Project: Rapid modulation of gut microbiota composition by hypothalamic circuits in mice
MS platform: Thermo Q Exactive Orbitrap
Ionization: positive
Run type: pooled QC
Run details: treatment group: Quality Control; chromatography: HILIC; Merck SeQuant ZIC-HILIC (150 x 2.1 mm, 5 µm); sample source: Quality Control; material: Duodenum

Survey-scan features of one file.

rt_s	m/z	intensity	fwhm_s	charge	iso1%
607	156.042	8.1e5	16	-	-
607	118.097	6.6e5	16	-	-
607	118.102	6.4e5	9	-	-
607	114.092	2.0e5	38	-	-
607	92.002	1.1e5	16	-	-
607	377.323	9.6e4	29	-	-
607	212.149	9.5e4	35	-	-
610	145.108	5.5e5	13	-	-
610	177.134	5.4e5	16	-	-
610	317.181	3.8e5	25	-	-
610	152.070	3.4e5	29	-	-
610	150.112	1.7e5	22	-	-
610	200.164	1.2e5	26	-	-
610	234.149	1.1e5	13	-	-
610	302.171	8.0e4	32	-	-
610	222.134	6.7e4	26	-	-
613	143.081	4.2e5	10	-	-
613	262.128	4.1e5	19	-	-
613	74.060	3.3e5	22	-	-
613	82.042	2.0e5	392	-	-
613	212.095	1.8e5	48	-	-
613	195.123	1.7e5	109	-	-
613	120.078	9.0e4	13	-	-
613	168.123	8.9e4	19	-	-
613	68.050	8.2e4	16	-	-
613	146.092	7.4e4	19	-	-
613	402.234	6.6e4	51	-	-
613	140.070	6.5e4	32	-	-
616	166.102	1.1e6	13	-	-
616	138.116	1.1e6	32	-	-
616	123.096	5.9e5	26	-	-
616	92.110	5.1e5	29	-	-
616	246.145	4.1e5	13	-	-
616	126.055	3.3e5	13	-	-
616	60.081	3.0e5	23	-	-
616	196.097	2.4e5	13	-	-
616	152.054	1.8e5	73	-	-
616	128.107	1.4e5	29	-	-
616	123.103	1.3e5	13	-	-
616	347.192	1.2e5	23	-	-
616	142.086	1.2e5	42	-	-
616	142.110	1.1e5	35	-	-
616	81.034	1.0e5	35	-	-
616	306.279	9.3e4	106	-	-
616	228.196	8.8e4	16	-	-
616	388.253	8.5e4	38	-	-
616	172.133	8.5e4	13	-	-
616	153.066	7.6e4	38	-	-
616	148.100	6.9e4	16	-	-
616	112.076	6.8e4	96	-	-
619	129.105	5.9e5	67	-	-
619	115.087	4.7e5	16	-	-
619	334.139	2.3e5	13	-	-
619	96.044	2.2e5	48	-	-
619	155.069	2.0e5	64	-	-
619	247.129	1.9e5	13	-	-
619	105.068	1.7e5	13	-	-
619	114.055	1.5e5	96	-	-
619	515.281	1.1e5	16	-	-
619	201.123	1.0e5	19	-	-
619	173.092	7.9e4	19	-	-
623	128.071	5.0e5	19	-	-
623	62.060	4.7e5	26	-	-
623	104.074	2.6e5	13	-	-
626	126.034	9.2e5	19	-	-
626	106.086	3.9e5	13	-	-
626	134.081	3.7e5	26	-	-
626	138.049	3.1e5	112	-	-
626	133.032	2.6e5	80	-	-
626	158.068	2.0e5	86	-	-
626	320.181	1.8e5	19	-	-
626	373.207	1.1e5	19	-	-
626	177.102	1.1e5	19	-	-
626	123.941	8.5e4	22	-	-
626	152.082	8.2e4	16	-	-
626	180.087	7.8e4	16	-	-
626	104.053	5.2e4	35	-	-
626	127.058	4.7e4	32	-	-
626	101.071	3.4e4	42	-	-
629	267.134	7.8e5	16	-	-
629	311.072	7.5e5	13	-	-
629	138.055	7.4e5	13	-	-
629	127.050	5.7e5	13	-	-
629	88.112	3.7e5	35	-	-
629	116.107	3.2e5	48	-	-
629	357.249	1.8e5	16	-	-
629	166.081	1.1e5	144	-	-
629	130.123	8.9e4	51	-	-
629	616.329	6.5e4	22	-	-
629	94.126	4.9e4	22	-	-
632	66.034	2.9e5	192	-	-
632	102.128	9.7e4	42	-	-
632	103.054	7.2e4	26	-	-
632	143.126	5.3e4	32	-	-
632	111.079	4.8e4	26	-	-
635	184.094	9.5e5	16	-	-
635	162.056	9.1e5	13	-	-
635	162.124	8.6e5	13	-	-
635	84.057	8.3e5	64	-	-
635	103.039	7.6e5	13	-	-
635	79.029	7.3e5	54	-	-
635	67.042	6.4e5	29	-	-
635	62.060	5.8e5	13	-	-
635	200.068	3.5e5	13	-	-
635	144.065	2.9e5	22	-	-
635	260.160	2.9e5	19	-	-
635	60.081	2.7e5	176	-	-
635	194.117	2.6e5	128	-	-
635	175.111	2.4e5	67	-	-
635	276.155	2.1e5	16	-	-
635	100.112	1.5e5	22	-	-
635	156.138	1.2e5	45	-	-
635	85.028	1.0e5	13	-	-
635	90.093	9.1e4	19	-	-
635	124.089	8.5e4	13	-	-
635	331.197	7.1e4	29	-	-
635	105.045	6.0e4	29	-	-
635	123.100	5.4e4	51	-	-
635	780.505	4.9e4	32	-	-
639	246.145	1.0e6	19	-	-
639	219.134	9.0e5	13	-	-
639	189.087	8.3e5	19	-	-
639	303.166	3.8e5	13	-	-
639	81.042	1.6e5	54	-	-
639	325.148	1.6e5	19	-	-
639	173.078	1.0e5	26	-	-
639	90.977	7.5e4	29	-	-
639	86.024	6.8e4	51	-	-
639	153.102	5.2e4	54	-	-
642	107.967	1.8e5	29	-	-
642	176.128	1.5e5	13	-	-
642	213.123	1.5e5	25	-	-
642	83.068	4.3e4	22	-	-
645	175.107	4.5e5	13	-	-
645	243.183	3.5e5	13	-	-
645	103.087	1.7e5	10	-	-
645	284.160	1.7e5	22	-	-
645	425.337	7.6e4	54	-	-
645	100.039	6.0e4	51	-	-
645	122.080	5.4e4	22	-	-
648	441.339	5.1e4	13	-	-
648	132.142	4.1e4	19	-	-
648	152.058	3.5e4	22	-	-
651	79.992	6.6e5	10	-	-
651	106.951	1.3e5	16	-	-
651	209.092	1.0e5	360	-	-
651	79.985	1.0e5	13	-	-
651	93.045	9.6e4	311	-	-
651	81.042	8.8e4	61	-	-
651	355.339	3.7e4	22	-	-
654	80.987	4.9e5	13	-	-
654	156.042	1.3e5	19	-	-
654	233.079	9.4e4	13	-	-
654	189.017	7.1e4	16	-	-
654	148.100	4.2e4	22	-	-
654	73.084	3.8e4	19	-	-
658	145.044	9.8e5	13	-	-
658	79.992	8.7e5	13	-	-
658	79.987	4.3e5	13	-	-
658	79.970	2.6e5	16	-	-
658	165.055	4.5e4	16	-	-
661	148.004	5.8e5	16	-	-
661	185.960	3.8e5	13	-	-
661	310.176	3.0e5	19	-	-
661	157.097	2.8e5	26	-	-
661	141.066	2.8e5	13	-	-
661	83.065	1.3e5	19	-	-
661	121.064	1.3e5	32	-	-
661	84.066	7.4e4	32	-	-
661	377.324	7.1e4	102	-	-
661	406.295	3.6e4	22	-	-
664	79.029	6.8e5	16	1	6
664	72.081	6.4e5	25	-	-
664	146.165	4.5e5	38	-	-
664	152.022	3.4e5	22	-	-
664	70.065	2.4e5	16	-	-
664	198.087	1.2e5	16	-	-
667	148.097	8.9e5	16	-	-
667	162.076	7.2e5	13	-	-
667	117.066	6.7e5	13	-	-
667	94.053	6.0e5	54	1	9
667	213.123	5.9e5	10	-	-
667	188.103	3.8e5	10	-	-
667	215.139	3.4e5	13	-	-
667	147.076	3.2e5	10	-	-
667	245.186	2.5e5	10	-	-
667	203.139	2.2e5	48	-	-
667	157.108	1.7e5	25	-	-
667	347.192	1.4e5	16	-	-
667	139.050	1.1e5	32	-	-
667	212.095	1.0e5	19	-	-
667	184.073	8.6e4	42	-	-
667	306.165	8.1e4	19	-	-
667	109.072	5.9e4	51	-	-
667	173.092	4.9e4	29	-	-
667	68.050	4.8e4	32	-	-
671	102.055	1.1e6	19	1	6
671	136.062	1.0e6	276	-	-
671	91.052	9.9e5	13	-	-
671	76.039	6.1e5	16	-	-
671	93.059	5.4e5	13	-	-
671	125.071	2.5e5	45	-	-
671	93.065	2.1e5	10	-	-
671	124.079	1.9e5	16	-	-
671	333.177	1.6e5	19	-	-
671	127.080	1.3e5	19	-	-
671	96.066	1.2e5	16	-	-
671	126.082	1.1e5	16	-	-
671	502.498	9.4e4	106	-	-
671	160.097	9.0e4	22	-	-
671	85.061	4.0e4	58	-	-
674	217.154	1.0e6	10	-	-
674	124.073	8.0e5	16	-	-
674	107.065	6.8e5	19	-	-
674	83.063	6.2e5	22	-	-
674	90.032	4.9e5	16	-	-
674	90.060	3.6e5	13	-	-
674	78.067	3.5e5	16	-	-
674	376.321	2.6e5	263	-	-
674	111.092	1.7e5	55	-	-
674	82.053	1.2e5	160	-	-
674	180.087	1.2e5	61	-	-
674	172.031	1.1e5	13	-	-
674	152.082	1.1e5	106	-	-
674	145.985	9.8e4	77	-	-
674	140.082	9.7e4	61	-	-
674	80.037	7.5e4	392	-	-
674	178.123	7.2e4	74	-	-
674	105.070	6.5e4	22	-	-
674	110.020	5.3e4	25	-	-
677	241.154	1.0e6	25	1	15
677	136.048	9.8e5	16	-	-
677	79.029	8.2e5	305	-	-
677	108.068	6.6e5	96	-	-
677	87.079	6.4e5	13	-	-
677	67.042	6.0e5	87	-	-
677	115.050	1.9e5	13	-	-
677	127.087	1.5e5	48	-	-
677	141.102	1.4e5	51	-	-
677	245.135	1.1e5	19	-	-
677	97.063	6.6e4	38	-	-
680	132.037	1.1e6	9	-	-
680	247.057	9.2e5	13	-	-
680	132.089	7.8e5	16	-	-
680	144.102	6.4e5	16	-	-
680	84.057	5.8e5	26	-	-
680	132.061	2.2e5	22	-	-
680	67.029	1.5e5	193	-	-
680	107.060	9.6e4	29	-	-
680	87.055	8.2e4	22	-	-
680	521.512	7.6e4	135	-	-
680	81.064	7.2e4	205	-	-
680	180.102	6.4e4	99	-	-
683	91.059	1.0e6	16	-	-
683	176.040	3.2e5	13	-	-
683	106.053	1.3e5	83	-	-
683	407.228	6.4e4	29	-	-
686	189.123	7.6e5	13	-	-
686	156.964	3.1e5	10	-	-
686	90.977	2.7e5	13	-	-
686	158.964	1.9e5	10	-	-
686	151.092	7.1e4	58	-	-
690	173.092	1.1e6	10	-	-
690	192.024	8.9e5	10	-	-
690	122.063	3.9e5	10	-	-
690	117.074	3.4e5	32	-	-
690	92.016	1.7e5	13	-	-
690	177.102	1.7e5	20	-	-
690	132.107	1.3e5	23	-	-
690	160.076	1.2e5	16	-	-
690	183.084	7.9e4	64	-	-
690	114.033	6.9e4	36	-	-
690	139.095	6.9e4	58	-	-
690	152.107	6.5e4	29	-	-
690	228.196	6.3e4	61	-	-
690	121.084	6.3e4	32	-	-
690	158.118	5.9e4	29	-	-
690	270.144	5.9e4	13	-	-
690	138.122	5.2e4	26	-	-
690	114.128	5.2e4	13	-	-
690	137.071	4.5e4	119	-	-
690	182.030	3.8e4	20	-	-
690	103.054	2.9e4	23	-	-
693	83.058	5.2e5	38	-	-
693	84.044	4.4e5	10	-	-
693	153.071	4.1e5	10	-	-
693	149.057	2.4e5	10	-	-
693	171.076	2.2e5	10	-	-
693	188.128	1.6e5	23	-	-
693	81.042	1.4e5	32	-	-
693	133.032	1.4e5	42	-	-
693	139.050	9.1e4	39	-	-
693	204.134	7.8e4	55	-	-
693	432.280	5.9e4	20	-	-
693	165.055	5.4e4	23	-	-
693	124.059	5.1e4	19	-	-
693	238.099	5.0e4	16	-	-
693	118.082	4.9e4	23	-	-
693	758.567	4.3e4	20	-	-
693	167.093	3.5e4	42	-	-
693	189.102	3.5e4	119	-	-
693	138.055	3.3e4	68	-	-
693	124.087	3.2e4	16	-	-
696	121.065	3.6e5	42	-	-
696	243.183	2.9e5	16	-	-
696	179.048	2.4e5	10	-	-
696	147.115	1.7e5	26	-	-
696	485.358	1.3e5	16	-	-
696	129.092	1.0e5	48	-	-
696	167.118	4.3e4	58	-	-
696	503.501	4.2e4	20	-	-
696	109.072	4.2e4	64	-	-
696	245.186	3.1e4	13	-	-
699	130.159	8.6e5	67	-	-
699	191.103	4.6e5	13	-	-
699	352.054	4.1e5	16	-	-
699	194.102	3.5e5	10	-	-
699	122.071	2.2e5	16	-	-
699	112.050	1.8e5	71	-	-
699	520.509	1.7e5	433	-	-
699	114.099	8.1e4	32	-	-
699	205.097	7.9e4	61	-	-
699	144.048	7.0e4	19	-	-
699	114.059	5.1e4	42	-	-
699	122.080	3.7e4	23	-	-
703	370.052	2.2e5	19	-	-
703	374.036	2.0e5	16	-	-
703	83.081	1.9e5	29	-	-
703	97.063	5.4e4	273	-	-
703	153.102	5.3e4	264	-	-
703	199.108	3.4e4	23	-	-
703	283.103	3.4e4	36	-	-
703	348.310	3.1e4	103	-	-
706	634.876	7.2e5	10	-	-
706	308.954	5.9e5	10	-	-
706	240.967	5.8e5	10	-	-
706	231.170	5.7e5	13	-	-
706	106.039	5.4e5	16	-	-
706	702.863	5.0e5	10	-	-
706	105.038	4.4e5	13	-	-
706	376.942	3.9e5	10	-	-
706	230.096	2.9e5	13	-	-
706	134.019	2.5e5	10	-	-
706	444.929	2.5e5	10	-	-
706	838.839	2.3e5	10	-	-
706	105.072	2.0e5	16	-	-
706	114.062	1.9e5	26	-	-
706	217.105	1.3e5	23	-	-
706	105.037	1.3e5	13	-	-
706	173.043	1.1e5	16	-	-
706	392.034	9.9e4	19	-	-
706	214.006	9.2e4	26	-	-
706	216.922	5.8e4	13	-	-
706	134.106	5.1e4	29	-	-
706	124.088	4.9e4	64	-	-
706	122.059	4.5e4	68	-	-
706	83.068	4.3e4	29	-	-
706	208.119	4.0e4	48	-	-
706	138.043	2.9e4	35	-	-
709	172.980	1.1e6	13	-	-
709	146.081	9.0e5	55	1	8
709	259.027	8.9e5	10	-	-
709	104.992	4.3e5	13	-	-
709	65.013	4.1e5	13	-	-
709	199.991	4.0e5	13	-	-
709	105.046	3.7e5	13	-	-
709	114.063	1.8e5	19	-	-
709	369.007	1.8e5	10	-	-
709	105.014	1.5e5	13	-	-
709	82.026	1.5e5	13	-	-
709	243.941	1.4e5	16	-	-
709	135.003	9.9e4	13	-	-
709	311.929	7.7e4	16	-	-
709	129.055	5.4e4	23	-	-
709	115.073	4.1e4	32	-	-
712	255.978	8.4e5	10	-	-
712	146.165	2.0e5	23	-	-
712	169.059	1.5e5	23	-	-
712	325.043	1.1e5	16	-	-
712	185.128	4.2e4	45	-	-
715	117.066	6.1e5	13	-	-
715	83.058	4.7e5	58	-	-
715	76.038	1.9e5	13	-	-
715	76.037	1.5e5	13	-	-
715	120.070	1.2e5	13	-	-
715	126.034	5.8e4	52	-	-
719	114.062	1.9e5	22	-	-
719	140.069	4.1e4	42	-	-
722	144.982	1.1e6	22	-	-
722	150.014	9.0e5	10	-	-
722	94.053	5.3e5	132	-	-
722	154.021	5.2e5	10	-	-
722	166.053	2.7e5	13	-	-
722	172.067	1.8e5	16	-	-
722	109.054	1.5e5	13	-	-
722	116.034	1.4e5	13	-	-
722	77.036	1.4e5	42	-	-
722	87.055	1.3e5	19	-	-
722	217.155	4.9e4	26	-	-
722	400.321	4.0e4	39	-	-
